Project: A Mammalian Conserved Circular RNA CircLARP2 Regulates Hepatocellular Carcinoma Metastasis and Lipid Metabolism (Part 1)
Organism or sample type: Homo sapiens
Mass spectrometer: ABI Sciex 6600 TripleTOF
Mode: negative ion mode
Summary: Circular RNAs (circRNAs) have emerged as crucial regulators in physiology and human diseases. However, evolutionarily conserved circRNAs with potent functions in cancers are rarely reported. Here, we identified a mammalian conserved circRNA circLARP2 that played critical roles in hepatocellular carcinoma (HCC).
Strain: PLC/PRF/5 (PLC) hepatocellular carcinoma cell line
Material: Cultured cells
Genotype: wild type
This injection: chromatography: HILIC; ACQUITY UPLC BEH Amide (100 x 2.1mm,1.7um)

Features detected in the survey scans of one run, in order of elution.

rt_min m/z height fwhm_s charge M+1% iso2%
10.12 1572.157 2.3e5 13 - - -
10.12 922.583 2.1e5 15 - - -
10.13 830.553 6.5e5 11 1 59 -
10.13 1530.154 6.2e5 8 1 113 -
10.13 800.547 4.4e5 13 - - -
10.13 1516.113 4.2e5 6 1 92 -
10.13 1585.164 3.6e5 8 1 45 -
10.13 1554.148 3.1e5 11 1 100 -
10.13 206.973 2.7e5 17 - - -
10.13 1207.774 1.9e5 5 - - -
10.13 582.513 1.7e5 15 - - -
10.13 1576.133 1.6e5 4 - - -
10.15 901.585 1.3e6 9 1 52 21
10.15 598.507 8.8e5 6 1 42 -
10.15 880.572 4.5e5 5 - - -
10.15 688.531 4.0e5 11 - - -
10.15 1504.135 3.9e5 10 - - -
10.15 1580.167 3.5e5 7 1 73 101
10.15 1520.117 3.1e5 7 - - -
10.15 1529.141 2.2e5 6 - - -
10.15 1547.144 2.1e5 9 - - -
10.15 826.561 2.1e5 11 - - -
10.16 1462.883 9.4e5 7 1 92 28
10.16 552.502 8.0e5 8 1 49 -
10.16 1482.091 5.6e5 7 1 68 -
10.16 1556.169 5.4e5 8 1 87 -
10.16 1559.142 4.8e5 7 1 71 -
10.16 751.540 3.9e5 7 - - -
10.16 1570.144 2.0e5 8 - - -
10.16 690.503 1.5e5 7 - - -
10.18 676.495 6.5e5 8 1 53 -
10.18 1510.122 2.6e5 11 - - -
10.18 1507.158 2.1e5 7 - - -
10.20 832.514 5.1e5 10 1 53 -
10.20 906.585 5.0e5 6 1 56 -
10.20 1050.698 4.9e5 7 1 54 -
10.20 1659.148 3.0e5 6 - - -
10.20 1610.180 1.9e5 11 - - -
10.20 1543.136 1.7e5 11 - - -
10.22 1681.170 3.9e5 5 1 98 55
10.22 1631.146 3.7e5 5 - - -
10.22 1436.868 3.2e5 6 1 88 -
10.22 1629.122 2.5e5 6 1 84 -
10.22 1654.107 2.2e5 4 - - -
10.22 1573.161 2.1e5 10 - - -
10.22 781.577 2.1e5 9 - - -
10.23 955.557 1.4e6 6 1 58 17
10.23 1605.139 5.9e5 7 1 93 -
10.23 231.932 4.6e5 9 - - -
10.23 1655.146 3.6e5 7 1 76 -
10.23 1017.529 2.4e5 5 - - -
10.23 808.608 2.2e5 6 - - -
10.23 594.513 1.8e5 8 - - -
10.25 798.570 1.0e6 7 1 53 -
10.25 874.601 3.8e5 9 - - -
10.25 888.056 2.7e5 6 1 52 -
10.25 1259.804 2.3e5 6 1 81 -
10.25 1622.174 2.2e5 12 - - -
10.26 1596.160 3.2e5 7 1 85 -
10.26 712.575 2.5e5 4 - - -
10.26 710.516 2.3e5 18 - - -
10.26 703.581 1.4e5 5 - - -
10.26 1608.150 1.3e5 5 - - -
10.28 758.583 6.2e5 7 1 60 -
10.28 687.501 5.0e5 13 - - -
10.28 946.583 4.2e5 6 1 67 -
10.28 235.927 3.8e5 30 - - -
10.28 1611.088 3.4e5 5 1 98 -
10.28 896.564 3.1e5 8 - - -
10.28 783.576 2.0e5 6 - - -
10.30 770.499 2.8e5 7 - - -
10.31 1506.092 9.6e5 6 1 84 -
10.31 1440.086 9.3e5 6 1 76 42
10.31 1556.108 7.6e5 6 1 126 71
10.31 1464.053 4.1e5 6 1 101 -
10.31 1390.066 2.3e5 7 1 69 -
10.31 418.274 2.2e5 6 - - -
10.31 1416.086 1.7e5 5 - - -
10.33 774.571 1.4e6 7 1 44 -
10.33 722.873 9.6e5 9 1 47 -
10.33 1426.033 6.6e5 6 1 95 -
10.33 852.475 5.6e5 7 1 45 -
10.33 939.601 4.2e5 7 - - -
10.33 736.531 4.1e5 6 - - -
10.33 293.177 1.6e5 15 - - -
10.33 568.498 1.4e5 4 - - -
10.34 1466.104 1.1e6 8 1 75 33
10.34 722.143 7.7e5 5 - - -
10.34 1532.110 5.0e5 8 1 98 -
10.34 436.285 4.8e5 8 - - -
10.34 1583.131 4.0e5 5 1 61 -
10.34 959.025 3.1e5 9 - - -
10.34 1469.018 2.4e5 5 - - -
10.34 1515.089 2.4e5 4 - - -
10.34 730.570 2.3e5 9 - - -
10.34 789.631 2.1e5 8 - - -
10.36 1492.112 5.8e5 7 1 83 60
10.36 303.234 5.7e5 9 - - -
10.36 1452.052 5.2e5 7 1 107 -
10.36 1490.086 4.9e5 9 1 68 -
10.36 690.547 3.1e5 10 - - -
10.36 491.361 1.6e5 13 - - -
10.37 816.520 1.4e6 6 1 33 -
10.37 1422.038 9.6e5 5 1 78 40
10.37 767.509 2.1e5 6 - - -
10.39 1498.067 1.2e6 6 1 115 50
10.39 688.531 8.8e5 7 1 35 -
10.39 748.905 5.3e5 6 - - -
10.39 820.587 4.9e5 10 - - -
10.39 1478.063 4.6e5 6 - - -
10.39 1406.063 4.1e5 6 1 77 -
10.39 1521.116 3.3e5 9 - - -
10.39 1518.124 2.1e5 11 - - -
10.39 329.250 1.9e5 8 - - -
10.41 888.615 6.2e5 6 1 52 -
10.41 1432.077 5.6e5 7 1 93 -
10.41 778.963 4.6e5 5 - - -
10.41 1522.138 3.6e5 6 - - -
10.41 1585.144 3.1e5 5 - - -
10.42 846.550 8.5e5 6 1 44 -
10.42 1479.134 7.5e5 4 1 69 -
10.42 1462.088 5.2e5 5 - - -
10.42 838.562 4.7e5 11 1 70 -
10.42 754.576 3.9e5 7 - - -
10.42 1515.126 3.4e5 4 - - -
10.42 719.492 1.9e5 5 - - -
10.44 778.177 4.5e5 6 - - -
10.44 1548.155 4.2e5 8 1 71 -
10.44 1547.144 2.2e5 5 - - -
10.46 1624.152 3.7e5 6 - - -
10.46 1434.088 3.0e5 5 - - -
10.46 1460.099 2.2e5 4 - - -
10.47 1488.104 8.0e5 5 1 81 53
10.47 801.618 5.9e5 4 1 56 -
10.47 1573.166 5.4e5 6 1 95 -
10.47 826.600 5.0e5 7 - - -
10.48 1534.134 1.3e6 7 - - -
10.48 888.645 6.6e5 6 - - -
10.50 1633.150 6.8e5 7 - - -
10.50 714.547 6.7e5 5 - - -
10.51 913.584 6.4e5 5 - - -
10.51 806.171 6.4e5 6 - - -
10.53 281.249 1.0e6 9 - - -
10.53 201.272 5.6e5 6 - - -
10.55 1632.144 6.5e5 6 - - -
10.56 750.571 1.3e6 5 - - -
10.59 1548.130 1.2e6 6 1 88 -
10.59 1459.097 1.1e6 7 - - -
10.59 1614.173 9.0e5 4 1 93 -
10.59 794.552 7.6e5 13 - - -
10.60 800.584 1.1e6 12 - - -
10.60 773.582 9.8e5 8 - - -
10.60 1536.145 8.0e5 6 - - -
10.62 1484.109 8.7e5 8 1 78 -
10.62 801.618 8.7e5 6 - - -
10.62 786.547 8.6e5 6 - - -
10.62 1640.192 8.2e5 7 1 126 59
10.63 1547.128 5.7e5 4 - - -
10.65 771.522 5.8e5 8 - - -
10.65 1582.094 5.6e5 5 1 101 -
10.65 827.630 5.4e5 8 - - -
10.66 1574.143 1.2e6 7 1 99 -
10.66 907.628 6.4e5 8 - - -
10.66 701.516 5.4e5 13 - - -
10.66 1667.212 5.2e5 5 - - -
10.66 714.510 2.8e5 7 - - -
10.68 1328.057 9.5e5 5 1 65 -
10.68 858.530 5.2e5 4 - - -
10.68 868.611 4.5e5 7 - - -
10.69 915.601 1.2e6 8 - - -
10.69 1342.093 5.8e5 6 1 76 -
10.69 1526.119 4.0e5 6 1 140 -
10.69 1685.181 3.1e5 6 - - -
10.71 716.563 1.0e6 7 1 58 -
10.71 1562.171 9.5e5 8 1 70 -
10.71 863.564 9.1e5 4 - - -
10.71 1560.144 5.1e5 14 1 130 -
10.71 820.564 4.3e5 9 - - -
10.71 582.259 4.1e5 5 - - -
10.72 777.555 7.5e5 15 - - -
10.72 572.484 5.8e5 5 - - -
10.72 650.500 4.0e5 7 - - -
10.72 804.168 3.5e5 9 - - -
10.72 206.973 3.0e5 8 - - -
10.74 1522.126 4.6e5 10 1 126 78
10.74 1554.146 4.6e5 11 - - -
10.74 960.553 4.5e5 7 - - -
10.74 570.512 2.6e5 4 - - -
10.76 1534.127 1.0e6 9 - - -
10.76 815.565 6.4e5 22 - - -
10.76 932.641 5.5e5 8 1 80 -
10.76 742.578 3.5e5 7 - - -
10.76 1588.185 3.2e5 5 - - -
10.76 1622.176 2.9e5 7 1 103 106
10.76 894.625 1.8e5 8 - - -
10.77 826.601 9.6e5 10 1 52 -
10.77 901.584 7.3e5 7 1 76 -
10.77 930.588 3.2e5 6 1 57 -
10.77 786.568 2.9e5 6 - - -
10.79 816.518 6.4e5 6 1 50 -
